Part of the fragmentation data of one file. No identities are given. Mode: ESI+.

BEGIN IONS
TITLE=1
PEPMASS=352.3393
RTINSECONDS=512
329.3233 100
352.3394 81
93.0367 39
91.0574 29
75.0261 28
77.0417 20
59.0314 19
73.0468 17
105.0731 13
61.0106 11
END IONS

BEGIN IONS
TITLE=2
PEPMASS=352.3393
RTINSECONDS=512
329.3233 100
352.3394 73
93.0367 40
91.0574 30
75.0261 28
77.0417 21
73.0468 18
59.0314 18
105.0731 14
61.0106 11
END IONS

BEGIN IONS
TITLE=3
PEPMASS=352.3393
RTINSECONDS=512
329.3234 100
352.3394 71
93.0367 40
91.0575 30
75.0261 29
77.0418 21
73.0468 17
59.0314 17
105.0731 12
61.0106 11
END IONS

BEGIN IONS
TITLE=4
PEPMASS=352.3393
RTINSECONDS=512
329.3234 100
352.3393 75
93.0367 40
91.0574 31
75.0261 29
77.0418 20
73.0469 19
59.0314 18
105.0731 13
61.0106 12
END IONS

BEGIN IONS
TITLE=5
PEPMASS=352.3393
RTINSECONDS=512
329.3232 100
352.3392 73
93.0367 38
91.0574 29
75.0261 26
77.0417 21
59.0314 18
73.0468 16
105.0730 13
61.0106 11
END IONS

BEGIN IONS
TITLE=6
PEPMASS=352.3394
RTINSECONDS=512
329.3234 100
352.3391 78
93.0367 39
91.0574 29
75.0261 26
77.0418 19
73.0469 17
59.0314 16
105.0731 12
61.0106 11
END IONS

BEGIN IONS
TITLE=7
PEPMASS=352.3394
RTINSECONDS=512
329.3235 100
352.3394 78
93.0367 40
91.0574 29
75.0261 28
77.0418 20
59.0314 18
73.0469 18
105.0731 12
61.0106 11
END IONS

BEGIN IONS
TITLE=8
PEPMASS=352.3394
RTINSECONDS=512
329.3236 100
352.3396 76
93.0368 39
91.0575 29
75.0262 28
77.0418 21
59.0315 17
73.0469 17
105.0731 13
61.0107 11
END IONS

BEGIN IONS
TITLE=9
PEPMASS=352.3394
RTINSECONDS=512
329.3235 100
352.3394 73
93.0367 42
91.0575 30
75.0262 29
77.0418 21
73.0469 17
59.0314 17
105.0731 13
61.0106 11
END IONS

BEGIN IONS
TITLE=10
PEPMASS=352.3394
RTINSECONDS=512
329.3236 100
352.3395 75
93.0367 39
91.0575 27
75.0262 25
77.0418 18
73.0469 16
59.0314 14
105.0731 12
END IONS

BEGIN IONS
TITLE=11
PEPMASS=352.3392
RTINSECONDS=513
329.3232 100
352.3393 73
93.0367 41
91.0574 31
75.0261 26
77.0417 20
59.0308 18
73.0468 17
105.0730 12
61.0100 11
END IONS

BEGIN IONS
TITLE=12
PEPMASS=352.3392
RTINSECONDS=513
329.3232 100
352.3391 71
93.0367 42
91.0574 32
75.0261 26
77.0417 22
73.0468 17
59.0314 17
105.0730 13
61.0106 10
END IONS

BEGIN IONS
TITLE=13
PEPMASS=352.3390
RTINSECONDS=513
329.3229 100
352.3390 70
93.0366 41
91.0573 30
75.0261 26
77.0416 20
59.0307 15
73.0468 15
105.0730 13
61.0099 10
END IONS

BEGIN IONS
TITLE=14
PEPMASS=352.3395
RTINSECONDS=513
329.3237 100
352.3397 76
93.0368 37
91.0575 27
75.0262 25
77.0418 19
59.0315 17
73.0469 16
105.0732 11
61.0107 11
END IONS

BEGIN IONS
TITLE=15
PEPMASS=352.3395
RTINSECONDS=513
329.3235 100
352.3395 76
93.0368 40
91.0574 30
75.0261 28
77.0418 22
73.0469 17
59.0314 16
105.0731 13
61.0107 10
END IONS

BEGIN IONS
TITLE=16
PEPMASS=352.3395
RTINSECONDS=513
329.3234 100
352.3394 73
93.0367 42
91.0574 29
75.0261 27
77.0418 20
73.0468 17
59.0308 17
105.0730 13
61.0100 10
END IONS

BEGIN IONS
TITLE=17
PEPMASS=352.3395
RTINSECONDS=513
329.3235 100
352.3395 73
93.0368 41
91.0575 31
75.0262 28
77.0418 22
59.0314 18
73.0469 18
105.0731 13
61.0106 11
END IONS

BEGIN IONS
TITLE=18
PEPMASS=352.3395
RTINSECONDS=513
329.3237 100
352.3397 72
93.0368 43
91.0575 30
75.0262 28
77.0418 21
59.0315 19
73.0469 18
105.0732 13
61.0107 11
END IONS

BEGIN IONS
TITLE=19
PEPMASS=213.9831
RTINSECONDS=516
149.9406 100
131.9299 49
END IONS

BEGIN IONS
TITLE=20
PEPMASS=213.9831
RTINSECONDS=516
149.9406 100
131.9300 52
END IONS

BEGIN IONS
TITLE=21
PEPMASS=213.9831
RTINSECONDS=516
149.9407 100
131.9300 43
END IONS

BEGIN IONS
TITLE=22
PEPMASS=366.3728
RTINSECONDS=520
366.3727 100
END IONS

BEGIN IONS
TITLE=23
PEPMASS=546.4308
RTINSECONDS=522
546.4310 100
150.0551 74
END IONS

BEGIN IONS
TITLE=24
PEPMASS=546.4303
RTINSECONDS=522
546.4304 100
END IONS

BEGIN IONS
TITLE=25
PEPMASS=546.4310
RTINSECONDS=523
546.4312 100
150.0553 78
END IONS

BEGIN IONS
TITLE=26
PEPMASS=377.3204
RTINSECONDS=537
377.3204 100
69.0700 20
END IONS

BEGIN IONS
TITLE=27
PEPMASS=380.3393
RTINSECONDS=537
380.3393 100
69.0700 51
END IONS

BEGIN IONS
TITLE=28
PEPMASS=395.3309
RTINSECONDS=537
395.3299 100
69.0700 63
END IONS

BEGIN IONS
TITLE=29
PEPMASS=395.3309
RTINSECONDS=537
395.3281 100
END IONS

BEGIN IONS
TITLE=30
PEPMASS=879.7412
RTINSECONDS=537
879.7412 100
END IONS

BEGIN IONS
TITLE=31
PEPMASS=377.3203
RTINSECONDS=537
377.3202 100
69.0700 19
END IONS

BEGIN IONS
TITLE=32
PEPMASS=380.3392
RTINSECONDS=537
380.3389 100
69.0700 52
END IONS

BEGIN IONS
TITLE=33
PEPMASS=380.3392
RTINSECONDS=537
380.3387 100
69.0699 48
END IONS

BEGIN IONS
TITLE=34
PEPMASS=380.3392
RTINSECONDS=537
380.3391 100
69.0700 56
END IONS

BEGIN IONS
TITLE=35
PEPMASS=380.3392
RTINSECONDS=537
380.3390 100
69.0700 46
END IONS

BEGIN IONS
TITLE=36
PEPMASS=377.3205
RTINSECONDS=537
377.3203 100
69.0700 22
END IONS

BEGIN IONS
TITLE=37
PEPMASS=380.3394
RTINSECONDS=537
380.3393 100
69.0700 43
END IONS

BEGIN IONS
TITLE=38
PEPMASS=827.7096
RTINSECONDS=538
827.7096 100
END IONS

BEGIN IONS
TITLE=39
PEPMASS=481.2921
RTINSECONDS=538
481.2921 100
377.3201 61
378.3234 19
395.3305 19
396.3340 6
END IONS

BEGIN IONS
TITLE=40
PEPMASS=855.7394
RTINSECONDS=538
855.7394 100
END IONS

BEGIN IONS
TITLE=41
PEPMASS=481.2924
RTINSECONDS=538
481.2926 100
355.2244 28
END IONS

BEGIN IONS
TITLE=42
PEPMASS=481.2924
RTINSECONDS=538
481.2926 100
355.2244 27
END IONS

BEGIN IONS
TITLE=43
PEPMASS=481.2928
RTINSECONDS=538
481.2929 100
355.2246 27
END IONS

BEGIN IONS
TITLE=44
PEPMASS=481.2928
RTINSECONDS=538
481.2930 100
355.2247 26
END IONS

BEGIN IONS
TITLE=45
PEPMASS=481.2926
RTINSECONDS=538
481.2928 100
355.2245 30
END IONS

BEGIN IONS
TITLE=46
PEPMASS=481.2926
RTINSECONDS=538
481.2927 100
355.2243 26
END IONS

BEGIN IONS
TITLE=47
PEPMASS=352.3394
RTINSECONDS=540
329.3235 100
352.3394 79
93.0367 37
91.0574 27
75.0261 26
77.0418 19
73.0469 16
59.0314 15
105.0731 11
61.0107 10
END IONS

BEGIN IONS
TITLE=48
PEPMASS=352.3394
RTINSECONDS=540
329.3236 100
352.3395 80
93.0368 38
91.0574 27
75.0262 26
77.0418 19
59.0314 17
73.0469 15
END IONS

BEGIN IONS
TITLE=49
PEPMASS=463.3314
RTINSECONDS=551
463.3315 100
462.3238 18
END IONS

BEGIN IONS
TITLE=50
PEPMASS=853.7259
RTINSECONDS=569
853.7263 100
END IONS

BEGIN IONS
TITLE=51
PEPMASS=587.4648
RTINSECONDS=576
587.4629 100
587.3688 23
END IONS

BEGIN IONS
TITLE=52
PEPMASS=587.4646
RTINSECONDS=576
587.4650 100
587.3737 8
END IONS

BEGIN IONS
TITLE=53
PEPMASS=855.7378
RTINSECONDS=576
853.7262 100
855.7369 35
END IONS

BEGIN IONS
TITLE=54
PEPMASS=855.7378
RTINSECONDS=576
855.7396 100
599.5006 3
71.0856 2
81.0699 2
69.0700 1
83.0855 1
67.0543 1
109.1011 1
85.1012 1
577.5173 1
END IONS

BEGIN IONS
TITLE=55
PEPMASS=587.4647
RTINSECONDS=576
587.4639 100
587.3691 30
END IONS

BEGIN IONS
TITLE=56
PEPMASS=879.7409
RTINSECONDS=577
879.7407 100
END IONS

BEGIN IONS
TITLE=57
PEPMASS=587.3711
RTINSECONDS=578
587.4634 100
587.3689 35
END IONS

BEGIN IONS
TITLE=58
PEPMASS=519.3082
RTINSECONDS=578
519.3082 100
END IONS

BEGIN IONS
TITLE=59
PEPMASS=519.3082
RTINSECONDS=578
519.3086 100
519.4365 18
END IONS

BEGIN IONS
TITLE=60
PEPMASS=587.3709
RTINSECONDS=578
587.3710 100
END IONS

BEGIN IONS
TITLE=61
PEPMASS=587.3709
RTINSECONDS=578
587.4644 100
587.3694 40
END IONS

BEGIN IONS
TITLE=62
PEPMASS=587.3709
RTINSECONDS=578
587.3704 100
587.4654 35
END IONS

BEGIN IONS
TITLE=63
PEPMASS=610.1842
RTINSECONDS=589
610.1841 100
END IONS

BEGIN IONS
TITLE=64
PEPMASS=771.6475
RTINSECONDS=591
771.6384 100
95.0857 3
57.0702 3
81.0700 2
67.0544 2
109.1014 2
71.0857 2
515.4119 2
517.4241 2
83.0857 2
END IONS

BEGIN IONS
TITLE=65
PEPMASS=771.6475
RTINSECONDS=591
771.6394 100
95.0856 2
57.0701 2
109.1012 2
67.0544 2
515.4114 2
71.0856 2
517.4233 2
81.0700 2
69.0700 2
END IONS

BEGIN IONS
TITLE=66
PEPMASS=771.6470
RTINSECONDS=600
771.6389 100
95.0855 3
57.0701 2
81.0699 2
109.1012 2
67.0543 2
71.0856 2
515.4114 2
517.4246 2
END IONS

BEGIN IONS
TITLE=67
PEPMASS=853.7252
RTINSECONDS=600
853.7255 100
END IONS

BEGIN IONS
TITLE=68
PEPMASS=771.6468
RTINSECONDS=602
771.6407 100
95.0856 2
57.0701 2
515.4105 2
71.0856 2
517.4235 2
81.0700 2
67.0543 2
109.1012 2
END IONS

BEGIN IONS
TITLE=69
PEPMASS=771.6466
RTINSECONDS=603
771.6466 100
END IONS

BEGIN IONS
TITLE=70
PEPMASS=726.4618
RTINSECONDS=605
685.4358 100
726.4614 3
END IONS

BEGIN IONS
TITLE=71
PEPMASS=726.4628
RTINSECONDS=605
685.4365 100
726.4615 3
END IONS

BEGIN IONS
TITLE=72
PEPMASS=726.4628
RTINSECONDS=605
685.4363 100
726.4633 3
END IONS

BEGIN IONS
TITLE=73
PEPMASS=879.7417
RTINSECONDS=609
879.7419 100
END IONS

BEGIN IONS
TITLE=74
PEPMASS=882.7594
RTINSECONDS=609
882.7607 100
824.6830 6
END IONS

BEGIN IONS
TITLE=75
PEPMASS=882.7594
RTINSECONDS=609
882.7602 100
824.6844 2
END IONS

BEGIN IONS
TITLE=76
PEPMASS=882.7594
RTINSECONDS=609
882.7607 100
824.6827 5
END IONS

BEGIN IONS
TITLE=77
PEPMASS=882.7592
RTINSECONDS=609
881.7559 100
882.7597 60
END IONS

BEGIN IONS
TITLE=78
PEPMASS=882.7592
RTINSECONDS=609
882.7599 100
824.6841 2
END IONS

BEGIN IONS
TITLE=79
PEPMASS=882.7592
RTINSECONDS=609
882.7609 100
824.6828 4
END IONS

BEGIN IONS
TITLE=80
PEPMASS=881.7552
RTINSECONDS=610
881.7562 100
END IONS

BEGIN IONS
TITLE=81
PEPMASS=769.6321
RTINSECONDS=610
515.4136 100
END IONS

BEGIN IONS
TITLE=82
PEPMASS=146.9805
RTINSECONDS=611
123.9645 100
64.9274 16
146.9805 11
END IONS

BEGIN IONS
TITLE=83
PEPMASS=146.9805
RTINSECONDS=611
123.9646 100
64.9275 16
END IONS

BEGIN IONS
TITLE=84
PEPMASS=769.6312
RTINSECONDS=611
769.6312 100
END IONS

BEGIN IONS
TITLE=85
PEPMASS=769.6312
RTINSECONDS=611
769.6171 100
END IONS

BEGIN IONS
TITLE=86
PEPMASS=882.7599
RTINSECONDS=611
882.7623 100
824.6833 5
END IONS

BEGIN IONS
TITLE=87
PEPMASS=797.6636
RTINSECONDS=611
797.6635 100
END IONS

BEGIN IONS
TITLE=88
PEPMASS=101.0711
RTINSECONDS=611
101.0711 100
END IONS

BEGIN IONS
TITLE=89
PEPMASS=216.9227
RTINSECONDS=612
90.9766 100
216.9227 84
END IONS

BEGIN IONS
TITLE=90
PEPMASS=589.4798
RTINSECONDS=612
589.4799 100
216.9227 56
218.9196 17
END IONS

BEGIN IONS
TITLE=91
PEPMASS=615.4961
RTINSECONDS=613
615.4964 100
END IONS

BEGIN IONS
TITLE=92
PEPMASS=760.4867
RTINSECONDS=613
760.4869 100
167.9800 12
124.9377 7
463.2203 4
185.9906 4
184.0736 3
441.2381 3
435.1887 3
176.9927 2
299.1961 2
END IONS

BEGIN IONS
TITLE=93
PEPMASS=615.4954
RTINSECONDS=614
615.4929 100
615.5767 8
END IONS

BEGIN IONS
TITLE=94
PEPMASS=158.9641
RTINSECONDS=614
90.9767 100
158.9641 50
END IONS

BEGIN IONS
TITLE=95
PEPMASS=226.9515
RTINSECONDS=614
226.9516 100
END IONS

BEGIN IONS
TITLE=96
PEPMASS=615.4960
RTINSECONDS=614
615.4922 100
615.5842 12
END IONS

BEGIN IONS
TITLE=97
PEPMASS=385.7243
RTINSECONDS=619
213.9566 100
279.1259 30
226.9406 28
57.0702 22
END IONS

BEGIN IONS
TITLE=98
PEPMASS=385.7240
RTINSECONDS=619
213.9564 100
226.9403 30
279.1256 28
57.0701 26
309.1512 22
END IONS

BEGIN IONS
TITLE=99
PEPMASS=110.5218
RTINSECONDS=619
88.0043 100
87.0041 87
97.0096 56
96.0094 11
77.9988 10
78.9988 4
72.9372 3
END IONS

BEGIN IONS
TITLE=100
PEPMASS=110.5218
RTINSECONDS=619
88.0043 100
97.0096 50
87.0041 24
77.9988 4
78.9988 3
106.0148 2
END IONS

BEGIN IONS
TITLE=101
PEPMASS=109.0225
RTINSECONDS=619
86.0064 100
86.5056 73
END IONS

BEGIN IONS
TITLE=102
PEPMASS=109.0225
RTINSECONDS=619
86.0064 100
86.5056 69
END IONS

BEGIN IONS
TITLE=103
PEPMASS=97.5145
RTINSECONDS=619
89.5068 100
90.5068 22
97.5145 12
91.5045 9
88.5091 7
END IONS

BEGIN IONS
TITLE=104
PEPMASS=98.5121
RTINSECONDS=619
56.9650 100
57.9350 16
END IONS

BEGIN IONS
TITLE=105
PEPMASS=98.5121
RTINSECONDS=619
57.9350 100
56.9650 30
56.9425 27
72.9372 21
END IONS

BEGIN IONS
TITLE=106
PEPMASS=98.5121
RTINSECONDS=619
56.9651 100
87.0041 26
END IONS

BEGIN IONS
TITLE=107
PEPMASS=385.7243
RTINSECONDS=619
182.9854 100
205.0174 36
184.9858 25
138.9956 24
163.9907 18
172.9566 14
141.9588 14
223.9886 14
385.7245 13
169.9776 12
END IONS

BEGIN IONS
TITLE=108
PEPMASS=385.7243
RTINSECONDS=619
213.9566 100
279.1261 33
226.9406 31
57.0702 25
END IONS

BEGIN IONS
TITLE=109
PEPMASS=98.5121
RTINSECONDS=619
98.5122 100
89.5068 61
90.5068 13
91.5046 5
88.5092 4
END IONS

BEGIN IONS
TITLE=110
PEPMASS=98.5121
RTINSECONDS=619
56.9651 100
57.9351 18
END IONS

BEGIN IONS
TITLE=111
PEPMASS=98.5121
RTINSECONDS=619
57.9351 100
56.9425 34
72.9372 23
END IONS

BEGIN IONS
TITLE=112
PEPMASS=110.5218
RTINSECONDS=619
88.0043 100
97.0097 58
87.0041 20
106.0148 3
77.9988 3
78.9989 2
END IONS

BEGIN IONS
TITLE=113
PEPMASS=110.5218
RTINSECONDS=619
87.0042 100
88.0044 64
97.0097 37
96.0094 12
77.9989 12
END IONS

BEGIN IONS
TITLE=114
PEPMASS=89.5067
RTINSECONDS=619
87.0042 100
72.9372 40
END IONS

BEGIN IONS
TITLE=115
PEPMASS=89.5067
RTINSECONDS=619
87.0042 100
72.9372 35
END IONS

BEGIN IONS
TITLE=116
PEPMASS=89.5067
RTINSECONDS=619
87.0042 100
72.9372 38
END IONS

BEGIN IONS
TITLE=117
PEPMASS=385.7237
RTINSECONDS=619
258.6122 100
213.9562 68
244.5967 37
253.6018 33
267.6174 27
279.1254 22
END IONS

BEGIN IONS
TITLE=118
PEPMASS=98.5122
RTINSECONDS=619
57.9351 100
56.9425 34
72.9373 26
END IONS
